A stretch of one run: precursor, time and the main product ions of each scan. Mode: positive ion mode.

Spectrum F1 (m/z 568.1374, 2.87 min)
{mz=127.0071 int=7; mz=325.0031 int=6; mz=335.0734 int=15; mz=365.0856 int=6; mz=391.0665 int=69; mz=392.0707 int=21; mz=419.0601 int=9; mz=421.0769 int=14; mz=422.0771 int=5; mz=447.0588 int=80; mz=448.0609 int=24; mz=450.1441 int=35; mz=451.1438 int=10; mz=463.0552 int=5; mz=465.0666 int=7; mz=480.1532 int=25; mz=481.1551 int=6; mz=506.1340 int=100; mz=507.1368 int=32; mz=508.1322 int=7; mz=524.1429 int=30; mz=525.1479 int=12}

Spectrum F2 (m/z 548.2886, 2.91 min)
{mz=87.0135 int=14; mz=103.0103 int=100; mz=103.0472 int=6; mz=120.0548 int=7; mz=129.0749 int=4; mz=131.0458 int=11; mz=133.0600 int=23; mz=136.0499 int=6; mz=147.0417 int=20; mz=163.0739 int=12; mz=175.0754 int=6; mz=177.0905 int=5; mz=187.0877 int=5; mz=191.0715 int=8; mz=207.1000 int=9; mz=235.0974 int=5; mz=251.1302 int=5; mz=267.1409 int=5; mz=323.1584 int=6; mz=437.2260 int=6; mz=495.2344 int=24; mz=548.2908 int=4}

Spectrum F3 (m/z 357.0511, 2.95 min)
{mz=148.9985 int=3; mz=181.0437 int=3; mz=188.9992 int=5; mz=199.0563 int=6; mz=237.0383 int=4; mz=255.0496 int=100; mz=256.0532 int=16; mz=265.0334 int=5; mz=283.0460 int=61; mz=284.0497 int=8; mz=311.0428 int=55; mz=312.0465 int=7}

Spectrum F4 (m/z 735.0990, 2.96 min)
{mz=283.0410 int=3; mz=301.1352 int=4; mz=311.0428 int=48; mz=312.0461 int=19; mz=313.0487 int=11; mz=335.0430 int=9; mz=339.0326 int=8; mz=340.0411 int=8; mz=341.0496 int=4; mz=357.0503 int=9; mz=358.0554 int=9; mz=359.0559 int=8; mz=377.0168 int=10; mz=379.0338 int=100; mz=380.0378 int=24; mz=397.0464 int=33; mz=398.0482 int=5; mz=622.0224 int=3}

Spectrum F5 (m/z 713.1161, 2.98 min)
{mz=283.0470 int=12; mz=311.0438 int=100; mz=312.0459 int=18; mz=339.0397 int=12; mz=357.0493 int=15; mz=358.0532 int=4; mz=622.0339 int=4; mz=623.0314 int=8}

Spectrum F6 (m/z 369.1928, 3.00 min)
{mz=84.0139 int=22; mz=91.0237 int=4; mz=93.0401 int=7; mz=101.0427 int=6; mz=105.0411 int=6; mz=107.0575 int=6; mz=117.0422 int=6; mz=119.0588 int=33; mz=129.0427 int=6; mz=130.0240 int=100; mz=131.0259 int=6; mz=131.0598 int=4; mz=133.0758 int=11; mz=135.0909 int=4; mz=145.0775 int=11; mz=147.0533 int=46; mz=151.0879 int=26; mz=159.0938 int=34; mz=163.0889 int=7; mz=177.1059 int=7; mz=187.0901 int=8; mz=205.1029 int=12}

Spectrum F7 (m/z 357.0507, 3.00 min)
{mz=121.0010 int=3; mz=133.0023 int=5; mz=148.9975 int=8; mz=176.9949 int=4; mz=181.0426 int=3; mz=188.9967 int=4; mz=199.0553 int=5; mz=225.0379 int=5; mz=226.0430 int=3; mz=237.0416 int=3; mz=255.0495 int=100; mz=256.0531 int=17; mz=265.0365 int=3; mz=283.0458 int=54; mz=284.0512 int=7; mz=311.0425 int=40; mz=312.0469 int=5}

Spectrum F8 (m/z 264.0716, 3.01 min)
{mz=103.0259 int=66; mz=104.0287 int=4; mz=131.0235 int=100; mz=132.0269 int=7; mz=136.0376 int=4}

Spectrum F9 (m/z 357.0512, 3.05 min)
{mz=120.9989 int=6; mz=127.0071 int=4; mz=148.9981 int=6; mz=159.0944 int=5; mz=199.0537 int=9; mz=205.0398 int=3; mz=217.0440 int=5; mz=227.0277 int=4; mz=227.0547 int=4; mz=229.0476 int=4; mz=237.0365 int=5; mz=245.0383 int=17; mz=254.0463 int=4; mz=255.0508 int=100; mz=256.0530 int=11; mz=265.0343 int=4; mz=283.0460 int=57; mz=284.0490 int=7; mz=295.0953 int=4; mz=311.0423 int=45; mz=312.0445 int=7; mz=355.1953 int=3}

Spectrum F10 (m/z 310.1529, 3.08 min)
{mz=93.0400 int=7; mz=110.0319 int=31; mz=125.0331 int=8; mz=127.0051 int=15; mz=138.0302 int=38; mz=139.0150 int=13; mz=147.0547 int=6; mz=147.0961 int=7; mz=149.0710 int=6; mz=151.9796 int=7; mz=156.0426 int=100; mz=157.0461 int=8; mz=159.0587 int=6; mz=159.0927 int=7; mz=173.1113 int=11; mz=183.0973 int=6; mz=185.0763 int=6; mz=186.0833 int=7; mz=210.0921 int=6; mz=218.1382 int=6; mz=246.1291 int=7; mz=264.1433 int=17}

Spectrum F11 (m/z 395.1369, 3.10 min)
{mz=130.0240 int=37; mz=152.0107 int=15; mz=154.0251 int=21; mz=174.0329 int=38; mz=175.0410 int=11; mz=176.0123 int=31; mz=176.0491 int=42; mz=177.0492 int=10; mz=192.0447 int=14; mz=218.0263 int=54; mz=219.0292 int=10; mz=220.0412 int=94; mz=221.0455 int=13; mz=235.0539 int=14; mz=236.0385 int=17; mz=237.0676 int=15; mz=246.0220 int=15; mz=264.0343 int=100; mz=265.0385 int=13; mz=281.0615 int=58; mz=314.0875 int=12; mz=393.2147 int=16}

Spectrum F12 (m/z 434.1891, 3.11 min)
{mz=75.9896 int=7; mz=84.0135 int=3; mz=99.0526 int=7; mz=109.0734 int=5; mz=115.9891 int=4; mz=127.0857 int=21; mz=129.0405 int=6; mz=130.0238 int=4; mz=143.9877 int=6; mz=159.0607 int=100; mz=160.0643 int=11; mz=161.0574 int=6; mz=161.9988 int=25; mz=163.0017 int=3; mz=179.0276 int=27; mz=184.0962 int=4; mz=202.1066 int=18; mz=203.1121 int=4; mz=233.0425 int=10; mz=287.1295 int=25; mz=288.1327 int=7; mz=359.1532 int=10}

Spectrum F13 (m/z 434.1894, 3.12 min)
{mz=75.9897 int=10; mz=88.9746 int=3; mz=99.0513 int=5; mz=109.0737 int=6; mz=120.0542 int=3; mz=123.0540 int=3; mz=127.0857 int=18; mz=129.0402 int=4; mz=130.0233 int=6; mz=143.9875 int=6; mz=159.0610 int=100; mz=160.0653 int=14; mz=161.9985 int=23; mz=179.0272 int=19; mz=184.0948 int=4; mz=202.1060 int=15; mz=233.0419 int=7; mz=287.1274 int=19; mz=359.1543 int=7}

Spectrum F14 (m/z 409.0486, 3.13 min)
{mz=84.0135 int=17; mz=130.0242 int=100; mz=131.0270 int=8; mz=147.0537 int=4; mz=164.0241 int=5; mz=216.9661 int=6; mz=218.9623 int=4; mz=234.9759 int=4; mz=236.9784 int=3; mz=244.9604 int=12; mz=246.9605 int=7; mz=280.0001 int=4; mz=407.1913 int=3}

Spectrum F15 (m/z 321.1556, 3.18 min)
{mz=105.0404 int=5; mz=110.0369 int=3; mz=133.0035 int=3; mz=135.0934 int=4; mz=139.0108 int=3; mz=141.0465 int=3; mz=145.0771 int=5; mz=147.0934 int=4; mz=151.0875 int=3; mz=153.0747 int=3; mz=171.0550 int=3; mz=173.0572 int=3; mz=175.0499 int=3; mz=183.0899 int=3; mz=201.0412 int=3; mz=221.1140 int=3; mz=227.0607 int=2; mz=239.0530 int=9; mz=259.1510 int=17; mz=260.1463 int=3; mz=263.1420 int=4; mz=321.1549 int=100}

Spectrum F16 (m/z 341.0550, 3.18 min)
{mz=133.0038 int=8; mz=161.0000 int=5; mz=211.0575 int=3; mz=239.0529 int=100; mz=240.0568 int=12; mz=249.0387 int=3; mz=267.0500 int=24; mz=268.0515 int=9; mz=295.0461 int=36; mz=296.0522 int=3}

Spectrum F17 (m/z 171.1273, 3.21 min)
{mz=72.0124 int=100; mz=73.0112 int=5; mz=83.0567 int=14; mz=89.0394 int=24; mz=98.9746 int=4; mz=103.0284 int=4; mz=129.0436 int=3; mz=171.1261 int=18}

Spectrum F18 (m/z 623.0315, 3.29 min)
{mz=289.9311 int=6; mz=290.9143 int=4; mz=331.9426 int=8; mz=351.9507 int=7; mz=393.9632 int=16; mz=413.9707 int=14; mz=415.9637 int=13; mz=423.1792 int=8; mz=455.9798 int=15; mz=457.9755 int=5; mz=475.9886 int=16; mz=477.9845 int=28; mz=540.0028 int=85; mz=541.0052 int=9; mz=558.0136 int=23; mz=623.0310 int=100}

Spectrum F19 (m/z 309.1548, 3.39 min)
{mz=84.9298 int=3; mz=91.0234 int=4; mz=93.0397 int=14; mz=95.0574 int=5; mz=99.0169 int=9; mz=99.0528 int=5; mz=105.0413 int=5; mz=107.0574 int=4; mz=109.0722 int=3; mz=111.0526 int=4; mz=123.0539 int=5; mz=133.0742 int=13; mz=135.0524 int=5; mz=153.0686 int=7; mz=161.0724 int=5; mz=161.1095 int=4; mz=173.1110 int=7; mz=231.1183 int=14; mz=249.1304 int=100; mz=250.1344 int=13; mz=291.1426 int=27; mz=309.1530 int=60}

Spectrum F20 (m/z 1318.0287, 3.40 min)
{mz=1179.9236 int=2; mz=1258.9683 int=4; mz=1259.4834 int=4; mz=1259.9857 int=3; mz=1260.5046 int=3; mz=1260.9835 int=3; mz=1261.4930 int=4; mz=1261.9745 int=3; mz=1295.0073 int=2; mz=1296.0167 int=2; mz=1300.0112 int=2; mz=1303.5331 int=3; mz=1304.0294 int=4; mz=1304.5399 int=3; mz=1305.5333 int=2; mz=1308.5249 int=4; mz=1309.0258 int=6; mz=1309.5264 int=7; mz=1310.0101 int=4; mz=1310.5184 int=4; mz=1311.5160 int=2; mz=1318.0330 int=100}

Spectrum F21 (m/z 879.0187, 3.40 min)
{mz=72.0485 int=5; mz=84.0134 int=4; mz=86.0658 int=29; mz=118.0595 int=6; mz=119.0221 int=6; mz=136.0505 int=100; mz=137.0541 int=11; mz=159.0533 int=6; mz=159.0928 int=5; mz=186.0689 int=9; mz=187.0729 int=4; mz=219.0625 int=6; mz=249.1436 int=15; mz=277.1375 int=6; mz=287.1215 int=4; mz=869.6992 int=4; mz=870.0171 int=4; mz=879.0229 int=5}

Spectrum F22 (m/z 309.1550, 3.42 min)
{mz=93.0393 int=4; mz=99.0159 int=11; mz=99.0530 int=6; mz=105.0408 int=5; mz=125.0682 int=4; mz=131.0600 int=4; mz=133.0750 int=6; mz=149.1079 int=3; mz=151.0878 int=5; mz=153.0691 int=9; mz=231.1179 int=17; mz=249.1298 int=100; mz=250.1338 int=10; mz=291.1424 int=30; mz=292.1461 int=3; mz=309.1548 int=55}

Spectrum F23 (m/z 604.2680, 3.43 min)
{mz=185.0774 int=21; mz=186.0819 int=3; mz=277.0136 int=15; mz=295.0250 int=18; mz=336.0902 int=29; mz=337.0927 int=6; mz=542.2656 int=10; mz=543.2696 int=4; mz=560.2764 int=100; mz=561.2794 int=37; mz=562.2783 int=10; mz=604.2664 int=5}

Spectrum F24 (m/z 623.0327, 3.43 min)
{mz=184.0688 int=14; mz=299.0006 int=7; mz=314.9917 int=9; mz=331.9422 int=10; mz=336.0891 int=7; mz=393.9621 int=17; mz=413.9696 int=11; mz=415.9635 int=9; mz=455.9818 int=17; mz=475.9894 int=18; mz=477.9845 int=33; mz=495.1877 int=17; mz=523.1830 int=26; mz=539.1786 int=11; mz=540.0032 int=82; mz=541.0070 int=8; mz=555.1469 int=10; mz=558.0122 int=28; mz=560.2744 int=23; mz=582.2579 int=24; mz=583.2605 int=7; mz=623.0311 int=100}

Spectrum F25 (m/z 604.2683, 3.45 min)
{mz=145.0187 int=3; mz=185.0777 int=32; mz=186.0807 int=6; mz=249.0170 int=6; mz=277.0138 int=26; mz=278.0183 int=4; mz=295.0255 int=25; mz=296.0289 int=4; mz=336.0904 int=41; mz=337.0935 int=8; mz=542.2658 int=12; mz=543.2676 int=5; mz=560.2766 int=100; mz=561.2795 int=36; mz=562.2782 int=10; mz=604.2665 int=5}

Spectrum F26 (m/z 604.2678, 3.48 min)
{mz=145.0208 int=5; mz=154.1106 int=4; mz=185.0770 int=25; mz=186.0828 int=7; mz=249.0165 int=5; mz=277.0124 int=16; mz=295.0259 int=19; mz=296.0283 int=3; mz=336.0897 int=40; mz=337.0915 int=11; mz=338.0867 int=3; mz=542.2642 int=12; mz=543.2713 int=4; mz=560.2765 int=100; mz=561.2795 int=40; mz=562.2807 int=17; mz=563.2765 int=4; mz=604.2727 int=6}

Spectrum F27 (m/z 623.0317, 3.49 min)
{mz=289.9287 int=5; mz=331.9443 int=8; mz=351.9510 int=8; mz=353.9429 int=4; mz=393.9607 int=13; mz=413.9675 int=9; mz=415.9673 int=12; mz=455.9822 int=17; mz=457.9796 int=6; mz=475.9896 int=17; mz=477.9848 int=26; mz=540.0031 int=87; mz=541.0067 int=7; mz=558.0146 int=28; mz=623.0325 int=100}

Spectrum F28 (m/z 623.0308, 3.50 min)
{mz=125.9651 int=4; mz=175.0974 int=6; mz=289.9313 int=6; mz=309.1545 int=6; mz=331.9412 int=12; mz=351.9500 int=8; mz=393.9630 int=18; mz=413.9711 int=14; mz=415.9667 int=11; mz=455.9817 int=17; mz=457.9799 int=4; mz=475.9876 int=19; mz=477.9838 int=35; mz=478.9828 int=4; mz=540.0039 int=86; mz=541.0047 int=10; mz=558.0137 int=28; mz=623.0320 int=100}

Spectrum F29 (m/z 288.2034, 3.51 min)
{mz=81.0372 int=3; mz=84.9273 int=3; mz=84.9979 int=100; mz=86.0015 int=6; mz=91.0226 int=4; mz=93.0424 int=6; mz=107.0579 int=3; mz=109.0718 int=4; mz=131.0599 int=4; mz=133.0764 int=3; mz=144.0776 int=9; mz=160.0995 int=3; mz=171.0585 int=3; mz=229.1267 int=13; mz=288.2033 int=23}

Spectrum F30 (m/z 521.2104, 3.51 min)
{mz=78.0152 int=4; mz=102.0254 int=6; mz=121.0779 int=4; mz=131.0238 int=7; mz=132.0313 int=55; mz=133.0363 int=10; mz=148.0358 int=6; mz=149.0356 int=14; mz=150.0408 int=6; mz=168.0419 int=16; mz=175.0989 int=5; mz=185.0757 int=5; mz=186.0856 int=5; mz=196.0406 int=7; mz=213.0668 int=13; mz=214.0519 int=13; mz=215.0558 int=7; mz=245.1007 int=100; mz=246.1047 int=16; mz=259.0751 int=16; mz=419.2328 int=14; mz=519.2163 int=6}

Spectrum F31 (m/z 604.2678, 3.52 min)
{mz=119.0575 int=4; mz=185.0780 int=34; mz=186.0824 int=8; mz=200.0981 int=5; mz=249.0120 int=4; mz=267.0346 int=4; mz=277.0117 int=21; mz=278.0142 int=5; mz=293.0073 int=5; mz=295.0281 int=26; mz=297.0240 int=4; mz=308.0953 int=6; mz=335.1764 int=5; mz=336.0902 int=35; mz=337.0916 int=12; mz=338.0909 int=4; mz=542.2690 int=15; mz=543.2667 int=4; mz=560.2777 int=100; mz=561.2797 int=42; mz=562.2755 int=8; mz=604.2591 int=7}

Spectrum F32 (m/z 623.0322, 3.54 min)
{mz=289.9284 int=4; mz=290.9146 int=4; mz=331.9425 int=9; mz=351.9529 int=6; mz=353.9487 int=5; mz=393.9630 int=16; mz=413.9700 int=9; mz=415.9653 int=13; mz=455.9816 int=15; mz=475.9883 int=17; mz=477.9855 int=30; mz=540.0032 int=82; mz=541.0035 int=11; mz=558.0145 int=24; mz=623.0309 int=100}

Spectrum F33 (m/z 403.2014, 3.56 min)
{mz=141.0482 int=2; mz=179.0098 int=5; mz=210.0713 int=1; mz=247.1502 int=34; mz=248.1540 int=5; mz=357.1934 int=19; mz=358.1956 int=3; mz=385.1919 int=2; mz=403.2006 int=100}

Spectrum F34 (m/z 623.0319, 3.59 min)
{mz=289.9273 int=4; mz=331.9426 int=8; mz=351.9469 int=5; mz=373.9565 int=6; mz=393.9620 int=17; mz=395.9572 int=5; mz=413.9705 int=11; mz=415.9647 int=13; mz=455.9798 int=14; mz=457.9796 int=6; mz=475.9886 int=21; mz=477.9832 int=35; mz=478.9799 int=4; mz=540.0034 int=90; mz=541.0065 int=11; mz=558.0120 int=31; mz=623.0309 int=100}

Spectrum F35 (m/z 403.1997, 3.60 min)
{mz=121.0743 int=6; mz=131.0241 int=71; mz=150.0673 int=7; mz=185.0777 int=13; mz=188.0866 int=100; mz=202.1025 int=22; mz=203.1063 int=11; mz=205.0637 int=7; mz=247.1469 int=19; mz=250.1692 int=7; mz=258.1793 int=8; mz=319.1848 int=9; mz=337.1934 int=11; mz=357.1953 int=8; mz=359.1736 int=13; mz=359.2086 int=12; mz=360.2074 int=7; mz=386.2658 int=19; mz=403.2009 int=40}

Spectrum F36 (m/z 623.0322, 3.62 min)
{mz=289.9282 int=5; mz=329.9460 int=4; mz=331.9445 int=11; mz=349.9529 int=5; mz=351.9499 int=5; mz=373.9583 int=5; mz=393.9621 int=14; mz=413.9696 int=10; mz=415.9651 int=9; mz=455.9815 int=16; mz=457.9796 int=6; mz=475.9895 int=16; mz=477.9834 int=27; mz=540.0046 int=91; mz=541.0093 int=6; mz=558.0158 int=24; mz=623.0317 int=100}

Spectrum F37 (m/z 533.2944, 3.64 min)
{mz=70.0326 int=100; mz=71.0358 int=8; mz=97.0464 int=3; mz=112.0594 int=64; mz=113.0614 int=5; mz=114.0757 int=6; mz=133.0776 int=3; mz=152.0117 int=7; mz=154.0261 int=4; mz=178.0663 int=8; mz=206.0620 int=31; mz=220.0896 int=4; mz=248.0859 int=27; mz=249.0928 int=5; mz=265.1154 int=17; mz=471.2931 int=6; mz=472.2952 int=5; mz=489.3034 int=85; mz=490.3040 int=26; mz=491.3130 int=4; mz=533.2994 int=3}

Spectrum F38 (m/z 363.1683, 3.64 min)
{mz=93.0421 int=4; mz=105.0412 int=6; mz=119.0577 int=5; mz=135.0925 int=5; mz=153.1018 int=3; mz=159.0932 int=3; mz=169.0773 int=5; mz=173.0712 int=3; mz=173.1123 int=3; mz=179.0678 int=3; mz=185.0765 int=3; mz=189.1463 int=3; mz=192.9928 int=3; mz=195.0928 int=3; mz=265.1008 int=5; mz=301.1656 int=15; mz=302.1654 int=3; mz=303.1436 int=30; mz=304.1464 int=9; mz=307.1532 int=4; mz=319.1813 int=5; mz=363.1679 int=100}

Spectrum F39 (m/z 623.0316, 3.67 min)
{mz=289.9292 int=5; mz=331.9424 int=8; mz=351.9480 int=5; mz=393.9618 int=18; mz=413.9685 int=13; mz=415.9657 int=11; mz=455.9828 int=14; mz=457.9772 int=5; mz=475.9873 int=17; mz=477.9832 int=35; mz=540.0040 int=89; mz=541.0035 int=9; mz=558.0148 int=25; mz=559.0185 int=5; mz=623.0314 int=100}

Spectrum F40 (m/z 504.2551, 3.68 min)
{mz=105.0422 int=9; mz=128.0453 int=25; mz=133.0750 int=11; mz=154.0278 int=7; mz=193.0301 int=8; mz=207.0474 int=6; mz=216.0478 int=10; mz=220.0795 int=9; mz=234.0572 int=25; mz=235.0635 int=14; mz=251.1440 int=6; mz=262.0570 int=22; mz=263.0606 int=8; mz=264.0696 int=10; mz=277.0105 int=8; mz=278.0883 int=14; mz=280.0674 int=100; mz=281.0722 int=23; mz=281.0956 int=19; mz=468.2364 int=7; mz=486.2453 int=23; mz=487.2459 int=7}

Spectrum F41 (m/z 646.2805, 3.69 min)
{mz=185.0775 int=23; mz=186.0822 int=3; mz=249.0167 int=3; mz=277.0140 int=18; mz=295.0254 int=15; mz=336.0907 int=32; mz=337.0387 int=7; mz=337.0934 int=6; mz=542.2661 int=4; mz=584.2781 int=4; mz=602.2886 int=100; mz=603.2924 int=41; mz=604.2910 int=10; mz=646.2791 int=6}

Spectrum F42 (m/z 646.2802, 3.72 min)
{mz=185.0777 int=28; mz=186.0808 int=5; mz=249.0168 int=5; mz=277.0140 int=26; mz=278.0166 int=4; mz=295.0254 int=15; mz=336.0900 int=38; mz=337.0369 int=10; mz=337.0934 int=8; mz=542.2645 int=9; mz=602.2891 int=100; mz=603.2919 int=41; mz=604.2905 int=10; mz=646.2792 int=5}

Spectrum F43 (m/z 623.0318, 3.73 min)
{mz=289.9299 int=4; mz=291.9265 int=4; mz=331.9418 int=7; mz=351.9490 int=7; mz=393.9622 int=14; mz=413.9699 int=8; mz=415.9648 int=10; mz=455.9821 int=16; mz=457.9773 int=5; mz=475.9901 int=14; mz=477.9839 int=29; mz=540.0029 int=76; mz=541.0052 int=10; mz=558.0139 int=22; mz=623.0316 int=100}

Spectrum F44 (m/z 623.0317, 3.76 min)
{mz=289.9322 int=5; mz=331.9428 int=10; mz=351.9531 int=4; mz=353.9473 int=4; mz=393.9632 int=17; mz=413.9700 int=9; mz=415.9648 int=11; mz=455.9815 int=12; mz=457.9782 int=4; mz=475.9911 int=16; mz=477.9843 int=28; mz=540.0038 int=76; mz=541.0066 int=10; mz=558.0153 int=22; mz=623.0321 int=100}

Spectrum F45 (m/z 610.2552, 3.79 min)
{mz=184.0690 int=69; mz=185.0739 int=22; mz=270.9987 int=26; mz=298.9972 int=37; mz=314.9937 int=78; mz=315.9971 int=12; mz=336.0898 int=22; mz=479.1940 int=50; mz=480.1950 int=14; mz=507.1893 int=100; mz=508.1917 int=35; mz=509.1855 int=12; mz=523.1841 int=56; mz=524.1877 int=22; mz=539.1508 int=26; mz=544.2830 int=73; mz=545.2847 int=23; mz=557.1620 int=15; mz=566.2622 int=90; mz=567.1424 int=18; mz=567.2660 int=31; mz=610.2531 int=13}

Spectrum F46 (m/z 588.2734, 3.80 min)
{mz=185.0777 int=34; mz=186.0818 int=5; mz=249.0166 int=8; mz=277.0141 int=34; mz=278.0177 int=5; mz=279.0275 int=3; mz=295.0252 int=21; mz=296.0286 int=3; mz=336.0904 int=52; mz=337.0941 int=10; mz=338.0872 int=3; mz=467.1957 int=3; mz=526.2706 int=7; mz=544.2814 int=100; mz=545.2851 int=37; mz=546.2851 int=11; mz=588.2715 int=4}

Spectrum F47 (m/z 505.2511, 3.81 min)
{mz=86.0305 int=14; mz=128.0083 int=7; mz=130.0242 int=38; mz=133.0754 int=9; mz=154.0259 int=11; mz=174.0336 int=16; mz=176.0126 int=10; mz=176.0478 int=28; mz=177.0494 int=6; mz=192.0451 int=9; mz=218.0277 int=38; mz=219.0315 int=6; mz=220.0427 int=94; mz=221.0439 int=7; mz=236.0388 int=14; mz=237.0716 int=10; mz=246.0231 int=19; mz=264.0356 int=100; mz=265.0381 int=13; mz=266.0499 int=6; mz=281.0627 int=99; mz=282.0655 int=15}

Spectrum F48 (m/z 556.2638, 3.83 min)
{mz=95.0311 int=4; mz=109.0357 int=11; mz=110.0434 int=24; mz=133.0754 int=4; mz=166.0277 int=5; mz=200.0625 int=5; mz=218.0734 int=3; mz=228.0592 int=4; mz=229.0428 int=3; mz=246.0708 int=100; mz=247.0743 int=16; mz=434.2362 int=8; mz=452.2482 int=8; mz=512.2739 int=5}

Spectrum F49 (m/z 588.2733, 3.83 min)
{mz=185.0774 int=25; mz=249.0182 int=5; mz=267.0305 int=3; mz=277.0135 int=22; mz=278.0156 int=5; mz=295.0241 int=18; mz=336.0902 int=42; mz=337.0923 int=7; mz=338.0878 int=4; mz=467.1957 int=4; mz=526.2689 int=5; mz=544.2811 int=100; mz=545.2842 int=38; mz=546.2831 int=10; mz=588.2690 int=5}

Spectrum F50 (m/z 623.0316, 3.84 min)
{mz=289.9317 int=6; mz=331.9420 int=10; mz=351.9503 int=7; mz=353.9463 int=4; mz=393.9629 int=19; mz=413.9698 int=13; mz=415.9655 int=11; mz=455.9817 int=16; mz=475.9876 int=18; mz=477.9844 int=30; mz=540.0041 int=87; mz=541.0049 int=10; mz=558.0134 int=31; mz=623.0318 int=100}

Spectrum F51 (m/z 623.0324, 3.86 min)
{mz=289.9283 int=4; mz=331.9427 int=7; mz=351.9504 int=6; mz=353.9441 int=4; mz=393.9631 int=16; mz=413.9688 int=13; mz=415.9638 int=10; mz=455.9809 int=15; mz=457.9759 int=6; mz=475.9883 int=17; mz=477.9838 int=35; mz=540.0035 int=88; mz=541.0071 int=9; mz=558.0146 int=26; mz=623.0312 int=100}

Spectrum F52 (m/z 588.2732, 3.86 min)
{mz=125.9962 int=3; mz=127.0086 int=3; mz=185.0779 int=28; mz=186.0816 int=4; mz=249.0167 int=9; mz=262.9981 int=5; mz=277.0132 int=21; mz=279.0270 int=3; mz=295.0251 int=13; mz=336.0922 int=36; mz=337.0935 int=17; mz=347.1706 int=4; mz=526.2689 int=7; mz=527.2749 int=5; mz=544.2812 int=100; mz=545.2832 int=38; mz=546.2883 int=9; mz=547.2812 int=5; mz=588.2744 int=6}

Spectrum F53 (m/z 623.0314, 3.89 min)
{mz=187.0341 int=6; mz=289.9292 int=8; mz=331.9431 int=7; mz=351.9509 int=5; mz=393.9624 int=17; mz=413.9698 int=13; mz=415.9667 int=8; mz=455.9815 int=17; mz=457.9785 int=5; mz=475.9886 int=19; mz=477.9845 int=32; mz=540.0036 int=91; mz=541.0029 int=10; mz=558.0136 int=28; mz=578.3246 int=24; mz=579.3286 int=10; mz=623.0312 int=100}

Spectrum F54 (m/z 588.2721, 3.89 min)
{mz=185.0779 int=27; mz=186.0816 int=4; mz=249.0184 int=7; mz=277.0131 int=23; mz=295.0250 int=12; mz=305.1602 int=28; mz=306.1610 int=4; mz=336.0896 int=41; mz=337.0952 int=10; mz=485.2108 int=6; mz=526.2680 int=7; mz=527.2707 int=3; mz=544.2819 int=100; mz=545.2847 int=39; mz=546.2830 int=9; mz=588.2723 int=7}

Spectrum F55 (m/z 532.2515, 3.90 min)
{mz=105.0418 int=6; mz=133.0757 int=10; mz=145.0772 int=5; mz=175.0174 int=4; mz=177.0325 int=3; mz=187.1272 int=6; mz=193.0294 int=5; mz=202.0297 int=4; mz=220.0428 int=71; mz=221.0464 int=10; mz=222.0584 int=4; mz=248.0385 int=3; mz=266.0508 int=100; mz=267.0553 int=14; mz=268.0663 int=9; mz=454.2160 int=5; mz=472.2269 int=7; mz=514.2408 int=4}

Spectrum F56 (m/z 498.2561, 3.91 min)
{mz=95.0311 int=6; mz=109.0360 int=14; mz=110.0435 int=29; mz=154.0266 int=3; mz=166.0279 int=8; mz=200.0625 int=4; mz=218.0744 int=5; mz=228.0597 int=6; mz=229.0437 int=3; mz=246.0711 int=100; mz=247.0746 int=15; mz=436.2534 int=7; mz=454.2635 int=3}

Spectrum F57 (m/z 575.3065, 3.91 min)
{mz=70.0325 int=76; mz=71.0375 int=4; mz=112.0594 int=65; mz=113.0626 int=6; mz=114.0743 int=7; mz=152.0129 int=5; mz=154.0270 int=4; mz=178.0657 int=4; mz=206.0618 int=17; mz=248.0867 int=28; mz=249.0903 int=6; mz=265.1151 int=14; mz=266.1180 int=4; mz=471.2882 int=18; mz=472.2935 int=6; mz=531.3134 int=100; mz=532.3171 int=40; mz=533.3237 int=7; mz=575.3027 int=6}

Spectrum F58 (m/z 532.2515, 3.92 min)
{mz=105.0423 int=5; mz=121.0759 int=3; mz=133.0756 int=10; mz=145.0758 int=4; mz=177.0326 int=4; mz=187.1269 int=5; mz=193.0300 int=5; mz=204.0436 int=3; mz=220.0424 int=65; mz=221.0455 int=7; mz=248.0392 int=5; mz=266.0508 int=100; mz=267.0539 int=16; mz=268.0650 int=8; mz=426.2233 int=3; mz=454.2173 int=4; mz=472.2262 int=9}

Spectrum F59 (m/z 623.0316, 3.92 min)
{mz=289.9303 int=5; mz=331.9428 int=10; mz=351.9483 int=5; mz=393.9631 int=14; mz=413.9680 int=10; mz=415.9642 int=8; mz=455.9820 int=13; mz=457.9756 int=5; mz=475.9893 int=15; mz=477.9838 int=26; mz=540.0032 int=82; mz=541.0084 int=8; mz=558.0152 int=26; mz=559.0203 int=4; mz=623.0317 int=100}

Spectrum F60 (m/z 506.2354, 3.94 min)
{mz=105.0409 int=5; mz=107.0582 int=4; mz=133.0756 int=8; mz=135.0911 int=4; mz=147.0921 int=4; mz=174.0334 int=15; mz=176.0132 int=13; mz=184.0529 int=5; mz=189.1449 int=8; mz=190.0291 int=5; mz=197.0249 int=5; mz=218.0269 int=31; mz=219.0310 int=5; mz=220.0424 int=43; mz=221.0278 int=6; mz=221.0451 int=6; mz=236.0388 int=16; mz=264.0349 int=40; mz=265.0361 int=4; mz=266.0501 int=4; mz=282.0461 int=100; mz=283.0500 int=8}

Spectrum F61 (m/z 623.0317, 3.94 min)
{mz=289.9297 int=6; mz=291.9270 int=4; mz=331.9425 int=10; mz=351.9487 int=6; mz=393.9621 int=15; mz=413.9673 int=9; mz=415.9655 int=14; mz=455.9819 int=14; mz=457.9777 int=6; mz=475.9891 int=18; mz=477.9851 int=36; mz=540.0031 int=82; mz=541.0075 int=7; mz=558.0134 int=25; mz=623.0316 int=100}

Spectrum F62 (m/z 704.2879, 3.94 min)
{mz=95.0307 int=12; mz=111.0275 int=9; mz=154.1108 int=100; mz=170.1073 int=27; mz=171.1103 int=7; mz=185.0779 int=7; mz=186.0518 int=9; mz=198.1044 int=58; mz=199.1087 int=10; mz=201.0747 int=55; mz=202.0832 int=7; mz=245.0665 int=66; mz=246.0746 int=17; mz=347.1707 int=31; mz=348.1737 int=9; mz=377.1874 int=12; mz=622.0299 int=21; mz=644.0084 int=37; mz=660.2859 int=12; mz=686.2783 int=12; mz=701.3338 int=8; mz=704.2841 int=18}

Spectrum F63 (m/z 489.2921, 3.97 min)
{mz=84.0506 int=51; mz=93.0401 int=12; mz=107.0581 int=12; mz=126.0290 int=10; mz=128.0449 int=33; mz=133.0761 int=15; mz=135.0922 int=14; mz=154.0259 int=34; mz=185.0767 int=17; mz=189.1446 int=9; mz=192.0820 int=9; mz=220.0784 int=100; mz=221.0275 int=15; mz=221.0819 int=11; mz=237.1071 int=16; mz=264.0797 int=16; mz=277.0134 int=27; mz=336.0903 int=17; mz=410.2637 int=10; mz=428.2722 int=19; mz=444.1908 int=12; mz=446.2008 int=13}

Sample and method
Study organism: Several mushrooms species
Instrument: impact HD
Extract: methanol
Setting: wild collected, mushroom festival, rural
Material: mushroom fruiting body tissue
Project: Mount Pisgah Mushrooms 2019 Samples
Keywords: Mushrooms, Mount Pisgah
Accession: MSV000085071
